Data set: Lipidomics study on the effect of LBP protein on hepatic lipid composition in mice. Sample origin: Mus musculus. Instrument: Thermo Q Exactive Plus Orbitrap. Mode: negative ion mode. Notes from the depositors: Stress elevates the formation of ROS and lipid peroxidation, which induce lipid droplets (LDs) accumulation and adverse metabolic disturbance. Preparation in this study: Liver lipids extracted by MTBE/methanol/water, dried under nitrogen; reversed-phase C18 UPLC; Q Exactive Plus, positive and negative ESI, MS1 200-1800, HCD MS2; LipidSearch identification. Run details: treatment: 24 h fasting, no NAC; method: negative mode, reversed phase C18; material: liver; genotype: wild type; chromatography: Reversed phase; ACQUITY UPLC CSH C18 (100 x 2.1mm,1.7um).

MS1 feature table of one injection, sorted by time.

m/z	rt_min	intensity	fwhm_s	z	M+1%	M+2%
745.4709	6.67	9.8e4	6	1	51	-
611.4091	6.67	8.2e4	7	1	34	-
683.4375	6.69	1.0e5	9	1	51	-
949.5105	6.69	7.3e4	9	-	-	-
910.5836	6.69	6.2e4	11	1	62	-
817.5036	6.72	4.8e5	10	1	54	-
855.5036	6.72	4.7e5	7	1	50	-
616.4624	6.72	2.7e5	9	1	36	-
800.5451	6.72	1.2e5	7	1	37	-
576.4574	6.72	1.1e5	6	-	-	-
754.5030	6.72	1.1e5	15	1	43	-
797.4153	6.72	6.8e4	9	-	-	-
674.5041	6.72	6.7e4	7	-	-	-
804.5191	6.74	1.9e5	10	1	44	-
858.5519	6.74	1.9e5	9	1	45	-
778.5658	6.74	1.8e5	7	1	60	-
424.1560	6.74	1.1e5	67	-	-	-
586.4517	6.74	1.0e5	6	1	37	-
810.4931	6.74	9.2e4	22	1	62	-
380.1638	6.74	6.7e4	69	-	-	-
730.5037	6.74	6.6e4	7	-	-	-
757.5016	6.74	5.9e4	9	-	-	-
796.5212	6.76	5.4e5	9	1	29	-
767.4869	6.76	1.6e5	9	1	36	-
862.5817	6.76	1.0e5	16	1	51	-
837.5198	6.76	1.0e5	7	1	57	-
781.5038	6.76	6.6e4	6	-	-	-
699.4334	6.79	9.6e4	8	-	-	-
717.4703	6.79	8.3e4	8	1	43	-
808.4932	6.79	7.8e4	11	1	60	-
577.4842	6.79	6.6e4	6	-	-	-
830.4978	6.79	6.5e4	32	-	-	-
604.4623	6.81	2.2e5	7	1	35	-
693.4953	6.81	1.2e5	13	1	51	23
846.5854	6.81	1.1e5	7	-	-	-
704.4504	6.81	6.2e4	9	1	63	-
791.4873	6.81	5.8e4	7	-	-	-
872.5454	6.83	4.5e5	16	1	57	23
752.4518	6.83	1.6e5	13	1	53	22
1023.4813	6.83	1.2e5	8	1	64	-
736.4575	6.83	1.1e5	8	1	44	-
887.5028	6.86	5.7e5	8	1	54	-
842.5556	6.86	4.7e5	10	1	46	24
955.4935	6.86	2.2e5	10	1	60	-
204.8796	6.86	1.3e5	8	-	-	-
917.5392	6.86	1.2e5	18	1	68	17
1091.4683	6.86	7.6e4	8	1	40	-
205.1304	6.86	6.1e4	8	-	-	-
204.8857	6.86	5.9e4	8	-	-	-
857.5190	6.88	9.5e5	8	1	49	15
758.4757	6.88	1.4e5	13	1	41	14
925.5158	6.88	9.4e4	15	1	55	-
408.1610	6.88	8.9e4	50	-	-	-
840.5400	6.88	8.0e4	10	1	50	-
919.6085	6.88	7.5e4	8	-	-	-
866.5559	6.90	3.2e5	8	1	64	24
903.5584	6.90	1.3e5	11	1	50	-
864.5413	6.90	7.7e4	7	-	-	-
652.4567	6.93	5.3e5	8	1	39	8
806.5352	6.93	1.3e5	19	1	51	-
886.5832	6.93	8.9e4	8	1	67	-
763.5025	6.93	8.4e4	14	-	-	-
913.5230	6.93	8.3e4	8	1	45	-
761.5454	6.93	7.4e4	5	1	34	-
811.4741	6.93	7.1e4	5	1	48	-
384.1610	6.93	5.8e4	69	-	-	-
1370.7797	6.95	4.2e5	8	1	72	32
870.5865	6.95	1.2e5	7	1	48	-
215.0216	6.95	6.3e4	45	-	-	-
990.5487	6.97	1.3e5	7	1	64	-
1058.5372	6.97	5.8e4	8	-	-	-
793.5032	7.00	6.7e5	8	-	-	-
794.5063	7.00	6.5e5	8	-	-	-
866.5162	7.00	1.9e5	7	1	59	19
871.5496	7.00	1.8e5	7	-	-	-
934.5028	7.00	7.6e4	7	1	69	-
361.1634	7.00	6.7e4	33	-	-	-
715.5140	7.00	6.1e4	8	-	-	-
694.4309	7.00	6.1e4	8	-	-	-
907.5362	7.00	6.1e4	7	-	-	-
784.4928	7.02	6.8e5	15	1	58	16
901.5456	7.02	4.3e5	8	1	56	-
772.5141	7.02	3.0e5	7	-	-	-
920.5964	7.02	1.9e5	7	1	56	-
916.5331	7.02	1.7e5	8	-	-	-
869.5301	7.02	1.2e5	11	1	49	-
846.5867	7.02	1.2e5	7	1	55	-
767.4873	7.02	9.6e4	8	-	-	-
852.4798	7.02	6.4e4	6	-	-	-
446.3766	7.04	6.3e5	7	1	27	-
704.4509	7.04	1.1e5	7	1	48	-
355.3217	7.04	7.9e4	14	-	-	-
984.5208	7.04	6.6e4	8	1	64	-
714.5073	7.04	6.0e4	10	-	-	-
831.5032	7.07	5.7e5	8	1	45	13
756.4617	7.07	1.2e5	7	-	-	-
1167.7017	7.07	1.1e5	7	1	61	-
933.5377	7.07	7.4e4	7	-	-	-
732.4624	7.07	7.4e4	8	-	-	-
645.5109	7.09	2.6e5	7	1	43	-
754.5026	7.09	1.5e5	8	1	36	-
691.5158	7.09	1.2e5	5	1	46	-
889.5212	7.09	9.7e4	10	-	-	-
830.5931	7.09	6.2e4	26	-	-	-
863.5042	7.11	2.7e5	7	1	52	21
734.4776	7.11	2.0e5	7	1	45	-
1151.7068	7.11	1.9e5	7	1	72	-
931.4943	7.11	1.2e5	8	-	-	-
952.5170	7.11	6.4e4	5	-	-	-
719.5352	7.13	7.6e5	7	1	46	-
890.5188	7.13	2.2e5	8	1	51	-
630.4780	7.13	1.6e5	10	1	41	-
958.5077	7.13	8.0e4	7	-	-	-
656.4546	7.13	7.9e4	10	1	49	-
214.9973	7.13	6.1e4	166	-	-	-
745.5032	7.16	9.2e5	7	1	42	11
778.5059	7.16	3.2e5	15	1	47	-
776.4879	7.16	1.2e5	7	1	58	-
879.5018	7.16	1.0e5	6	1	64	-
837.4896	7.18	8.2e5	6	1	38	-
949.5071	7.18	4.2e5	7	1	61	13
905.4779	7.18	2.2e5	8	1	54	-
866.5561	7.18	1.6e5	10	1	60	-
1017.4952	7.18	1.3e5	7	1	39	-
220.3798	7.18	1.1e5	7	-	-	-
973.4666	7.18	1.1e5	6	1	45	-
1085.4814	7.18	9.6e4	6	-	-	-
230.0204	7.18	6.7e4	65	-	-	-
220.6307	7.18	6.2e4	6	-	-	-
899.4606	7.18	5.9e4	6	-	-	-
892.5324	7.20	6.1e5	8	1	50	17
902.5458	7.20	1.7e5	8	-	-	-
855.5048	7.20	1.5e5	8	1	55	-
712.4283	7.20	1.3e5	7	1	35	-
271.1914	7.20	6.6e4	46	-	-	-
782.5346	7.23	3.5e5	7	1	31	-
780.5191	7.23	2.1e5	11	1	58	-
960.5205	7.23	2.1e5	8	1	56	19
694.4310	7.23	1.5e5	7	-	-	-
764.5232	7.23	1.3e5	11	-	-	-
206.1362	7.23	1.1e5	7	-	-	-
664.4203	7.23	1.1e5	6	-	-	-
814.5184	7.23	1.0e5	17	1	51	-
1028.5100	7.23	9.8e4	14	-	-	-
301.2189	7.23	8.6e4	11	-	-	-
228.1601	7.23	6.9e4	18	-	-	-
223.0972	7.23	6.5e4	64	-	-	-
206.3873	7.23	6.0e4	7	-	-	-
842.5559	7.25	2.3e5	8	-	-	-
902.4950	7.25	1.7e5	7	1	41	-
221.1543	7.25	1.3e5	49	-	-	-
813.5167	7.25	9.1e4	30	-	-	-
810.5288	7.25	8.0e4	6	-	-	-
722.4988	7.25	8.0e4	6	-	-	-
701.4272	7.27	2.9e5	6	-	-	-
966.5494	7.27	2.0e5	7	1	57	-
1253.7721	7.27	1.6e5	4	-	-	-
1243.7431	7.27	1.3e5	7	1	82	-
788.5235	7.27	1.1e5	8	-	-	-
804.5185	7.27	8.9e4	14	1	60	-
1367.7487	7.27	8.5e4	6	-	-	-
818.5983	7.27	8.2e4	7	-	-	-
212.3874	7.27	6.7e4	8	-	-	-
807.5373	7.27	6.0e4	11	-	-	-
839.5050	7.30	7.9e5	6	1	44	16
916.5330	7.30	5.4e5	11	1	63	20
904.6014	7.30	2.1e5	7	1	56	-
789.5169	7.30	2.1e5	13	1	44	-
984.5208	7.30	1.9e5	10	1	66	20
907.4919	7.30	1.7e5	7	1	58	-
212.1363	7.30	1.2e5	10	-	-	-
619.3860	7.30	1.2e5	6	-	-	-
975.4824	7.30	9.0e4	8	1	64	-
772.6048	7.30	8.4e4	8	-	-	-
607.4224	7.30	7.6e4	8	-	-	-
1052.5084	7.30	6.3e4	11	-	-	-
870.4359	7.30	6.1e4	8	-	-	-
792.5817	7.32	7.4e5	7	1	51	19
907.5363	7.32	3.7e5	8	1	63	27
816.5164	7.32	2.3e5	6	-	-	-
894.5869	7.32	6.6e4	18	-	-	-
760.4929	7.34	7.5e5	8	1	45	16
1135.7096	7.34	4.3e5	6	1	86	-
411.2208	7.34	3.0e5	7	1	23	-
778.5034	7.37	4.9e5	10	1	49	-
743.4869	7.37	3.6e5	7	1	41	-
871.5499	7.37	2.7e5	8	1	60	-
526.4477	7.37	2.7e5	6	1	41	-
924.5773	7.37	1.7e5	6	1	68	-
437.2362	7.37	1.5e5	7	-	-	-
728.4872	7.37	1.2e5	6	1	42	-
594.4362	7.37	7.9e4	7	-	-	-
839.5377	7.39	4.9e5	7	-	-	-
847.5507	7.39	1.8e5	8	-	-	-
748.5140	7.39	1.7e5	10	-	-	-
749.5476	7.39	1.6e5	6	1	50	-
731.4877	7.39	1.0e5	6	-	-	-
841.5420	7.39	8.0e4	6	-	-	-
829.4816	7.41	1.0e5	8	-	-	-
1061.4874	7.44	1.3e5	8	-	-	-
1133.6937	7.44	1.2e5	8	-	-	-
873.5526	7.44	6.4e4	7	-	-	-
993.4931	7.46	4.0e5	7	1	55	-
950.6161	7.46	1.5e5	7	-	-	-
987.4793	7.46	1.3e5	8	-	-	-
861.4896	7.46	1.2e5	6	-	-	-
614.4820	7.46	7.5e4	4	-	-	-
790.5038	7.48	8.6e5	8	1	55	-
957.4461	7.48	7.3e5	6	1	58	29
214.6305	7.48	6.9e5	7	-	-	-
1119.7159	7.48	6.2e5	6	1	69	-
214.3864	7.48	6.0e5	7	2	17	-
933.6257	7.48	4.7e5	7	1	68	-
998.4473	7.48	4.2e5	6	1	84	-
362.8753	7.48	3.0e5	22	-	-	-
214.6371	7.48	3.0e5	7	-	-	-
1738.0239	7.48	2.5e5	6	1	99	-
857.9798	7.48	2.0e5	6	-	-	-
712.4279	7.48	1.4e5	6	-	-	-
600.4685	7.48	1.3e5	7	-	-	-
1631.0453	7.48	1.2e5	6	-	-	-
283.1914	7.48	1.1e5	126	-	-	-
241.1806	7.48	7.8e4	27	-	-	-
1687.0821	7.51	3.6e5	7	1	92	68
301.2241	7.51	3.3e5	17	-	-	-
390.8704	7.51	2.9e5	17	1	42	-
812.5468	7.51	2.8e5	8	1	40	-
232.9311	7.51	2.4e5	15	-	-	-
923.5949	7.51	1.7e5	10	1	64	-
216.0064	7.51	1.2e5	100	-	-	-
221.1179	7.51	8.3e4	60	-	-	-
218.6401	7.53	2.3e5	7	-	-	-
1010.5379	7.53	1.5e5	10	-	-	-
218.8913	7.53	1.4e5	8	-	-	-
261.1342	7.53	1.0e5	104	-	-	-
307.0359	7.53	8.5e4	102	-	-	-
233.9297	7.53	8.3e4	18	-	-	-
942.5495	7.55	6.6e5	7	1	57	18
618.4776	7.55	1.4e5	12	-	-	-
552.4633	7.55	1.4e5	6	-	-	-
218.6464	7.55	1.0e5	8	-	-	-
790.5384	7.55	6.6e4	6	-	-	-
209.0815	7.55	5.8e4	73	-	-	-
804.5198	7.58	2.1e5	8	-	-	-
896.4665	7.58	1.4e5	8	-	-	-
1019.5094	7.58	1.3e5	14	-	-	-
271.1916	7.58	6.4e4	14	-	-	-
257.1756	7.58	6.2e4	39	-	-	-
828.4805	7.60	5.3e5	11	1	49	-
951.5235	7.60	4.3e5	8	1	58	15
220.8837	7.60	2.9e5	8	-	-	-
919.5544	7.60	2.8e5	5	-	-	-
816.5204	7.60	2.1e5	10	-	-	-
221.1347	7.60	1.4e5	8	-	-	-
206.1365	7.60	1.2e5	7	-	-	-
220.8903	7.60	1.2e5	10	-	-	-
443.3013	7.60	6.9e4	12	-	-	-
759.5184	7.60	6.5e4	11	-	-	-
786.5304	7.62	2.9e5	7	-	-	-
301.2180	7.62	2.2e5	8	-	-	-
229.9368	7.62	1.4e5	19	-	-	-
1664.0831	7.62	1.1e5	11	-	-	-
363.8757	7.62	9.8e4	19	-	-	-
208.0645	7.62	9.0e4	25	-	-	-
683.4659	7.62	8.6e4	12	-	-	-
327.2175	7.62	7.3e4	15	-	-	-
228.1601	7.62	6.4e4	10	-	-	-
208.3797	7.64	6.7e5	7	2	17	-
208.6306	7.64	3.4e5	7	-	-	-
916.5319	7.64	3.1e5	8	1	59	-
208.3861	7.64	3.0e5	7	-	-	-
842.5167	7.64	3.0e5	7	1	36	-
935.6407	7.64	1.9e5	5	-	-	-
834.4293	7.64	1.9e5	5	-	-	-
842.5565	7.64	1.5e5	5	-	-	-
208.6367	7.64	1.5e5	7	-	-	-
1637.0642	7.64	1.2e5	8	-	-	-
212.1365	7.64	1.2e5	7	-	-	-
870.5856	7.64	8.9e4	14	-	-	-
287.2227	7.64	7.6e4	42	-	-	-
212.1422	7.64	7.0e4	5	-	-	-
207.1385	7.64	5.8e4	50	-	-	-
969.4953	7.67	2.3e5	7	1	48	-
1668.0451	7.67	1.8e5	5	1	114	58
215.1284	7.67	1.6e5	155	-	-	-
907.5356	7.67	1.2e5	5	-	-	-
925.6130	7.67	1.2e5	5	-	-	-
1613.0625	7.67	1.0e5	7	1	79	-
1563.0449	7.67	1.0e5	5	1	103	-
917.4856	7.67	7.8e4	7	-	-	-
638.4770	7.67	7.4e4	8	-	-	-
429.2853	7.67	6.3e4	12	-	-	-
832.5134	7.69	1.9e5	29	-	-	-
646.5094	7.69	1.8e5	7	-	-	-
892.5336	7.71	6.0e5	8	1	51	-
873.5662	7.71	4.0e5	7	-	-	-
719.4878	7.71	3.5e5	8	1	46	-
815.5323	7.71	2.7e5	11	-	-	-
844.5709	7.71	1.2e5	7	-	-	-
257.9389	7.71	1.1e5	57	-	-	-
602.4833	7.74	6.6e5	7	-	-	-
904.5326	7.74	3.1e5	5	-	-	-
927.5233	7.74	3.1e5	7	1	44	-
223.1336	7.74	8.7e4	161	-	-	-
695.5107	7.74	8.6e4	15	-	-	-
223.0971	7.74	5.7e4	22	-	-	-
895.5351	7.76	3.8e5	7	1	54	-
909.5509	7.76	3.0e5	14	1	57	23
1189.7565	7.76	2.6e5	8	1	93	-
837.4937	7.76	1.4e5	5	-	-	-
214.8837	7.76	1.4e5	8	-	-	-
215.1347	7.76	7.5e4	5	-	-	-
995.5092	7.76	7.4e4	5	-	-	-
391.2254	7.76	6.3e4	16	-	-	-
214.8897	7.76	5.8e4	7	-	-	-
369.3374	7.76	5.7e4	5	-	-	-
868.5328	7.78	9.6e5	15	1	53	-
766.5015	7.78	4.1e5	7	-	-	-
710.4779	7.78	3.7e5	8	1	46	-
740.5244	7.78	3.0e5	11	1	49	-
806.5346	7.78	2.9e5	10	1	53	-
765.5188	7.78	2.3e5	12	-	-	-
805.5241	7.78	1.6e5	8	-	-	-
673.5293	7.78	1.5e5	5	-	-	-
768.5150	7.78	1.0e5	6	-	-	-
765.5765	7.80	3.9e5	7	1	38	-
200.1362	7.80	3.8e5	12	2	16	-
900.5761	7.80	2.7e5	15	1	70	-
1556.0901	7.80	1.9e5	10	1	84	-
200.3871	7.80	1.8e5	12	-	-	-
200.1421	7.80	1.7e5	12	-	-	-
709.4809	7.80	1.7e5	10	-	-	-
936.5212	7.80	1.6e5	15	-	-	-
880.5339	7.80	1.5e5	6	-	-	-
217.0138	7.80	1.3e5	85	-	-	-
730.5040	7.80	1.2e5	8	-	-	-
200.3927	7.80	1.0e5	14	-	-	-
812.5461	7.80	9.8e4	12	-	-	-
291.0411	7.80	9.5e4	80	-	-	-
918.5487	7.83	8.4e5	7	1	57	16
854.4957	7.83	6.7e5	7	1	47	14
212.6401	7.83	3.7e5	7	-	-	-
1592.0733	7.83	3.2e5	7	1	82	-
1606.1057	7.83	2.3e5	8	1	91	60
1542.0521	7.83	2.2e5	8	1	78	-
785.5360	7.83	1.9e5	7	-	-	-
212.8911	7.83	1.8e5	7	-	-	-
212.6466	7.83	1.7e5	8	2	33	-
986.5365	7.83	1.4e5	7	-	-	-
840.5311	7.83	1.2e5	6	1	56	-
212.8971	7.83	8.6e4	8	-	-	-
500.2778	7.83	7.5e4	16	-	-	-
481.3128	7.83	7.0e4	30	-	-	-
255.1601	7.83	6.0e4	32	-	-	-
862.5607	7.85	9.2e5	8	1	48	-
764.5228	7.85	2.6e5	8	-	-	-
790.5421	7.85	2.0e5	10	-	-	-
1191.7683	7.85	1.9e5	12	1	78	-
780.5191	7.85	1.2e5	6	-	-	-
922.4843	7.85	1.1e5	7	-	-	-
206.3876	7.85	7.9e4	11	-	-	-
225.1492	7.85	6.5e4	10	-	-	-
847.5493	7.87	1.9e5	10	-	-	-
1580.0909	7.87	1.6e5	7	-	-	-
206.1363	7.87	1.5e5	5	-	-	-
229.1442	7.87	9.7e4	111	-	-	-
239.1285	7.90	6.5e4	26	-	-	-
270.2155	7.90	5.8e4	30	-	-	-
782.5353	7.92	4.4e5	12	1	62	21
804.4799	7.92	3.6e5	8	-	-	-
550.4253	7.92	1.2e5	7	-	-	-
211.0971	7.92	8.2e4	22	-	-	-
828.4814	7.94	5.2e5	7	1	52	-
232.9314	7.94	9.5e4	5	-	-	-
1502.0516	7.94	8.7e4	5	-	-	-
896.4684	7.94	8.6e4	5	-	-	-
813.4905	7.96	7.2e5	6	1	39	-
686.4773	7.96	3.9e5	7	1	41	-
742.5043	7.96	1.6e5	7	-	-	-
864.5715	7.96	1.6e5	12	1	50	-
344.1353	7.96	6.8e4	7	-	-	-
257.1756	7.96	6.2e4	7	-	-	-
363.8760	7.96	6.0e4	7	-	-	-
791.5328	7.99	5.3e5	11	1	59	-
758.4979	7.99	2.1e5	25	-	-	-
718.4822	7.99	1.8e5	6	-	-	-
604.4960	8.01	3.2e5	7	-	-	-
1527.0635	8.01	1.5e5	7	-	-	-
206.6402	8.03	9.3e5	7	2	14	-
763.5612	8.03	6.1e5	8	1	47	-
766.5400	8.03	5.7e5	7	1	41	13
206.8909	8.03	4.6e5	7	-	-	-
206.6464	8.03	4.2e5	7	2	15	-
206.8971	8.03	2.1e5	7	-	-	-
1582.1051	8.03	1.9e5	6	1	63	-
1676.1075	8.03	1.8e5	6	1	69	-
840.5170	8.03	1.4e5	6	-	-	-
1530.0549	8.03	1.1e5	6	1	96	-
1568.0669	8.03	1.1e5	8	-	-	-
956.5190	8.03	1.0e5	10	1	58	-
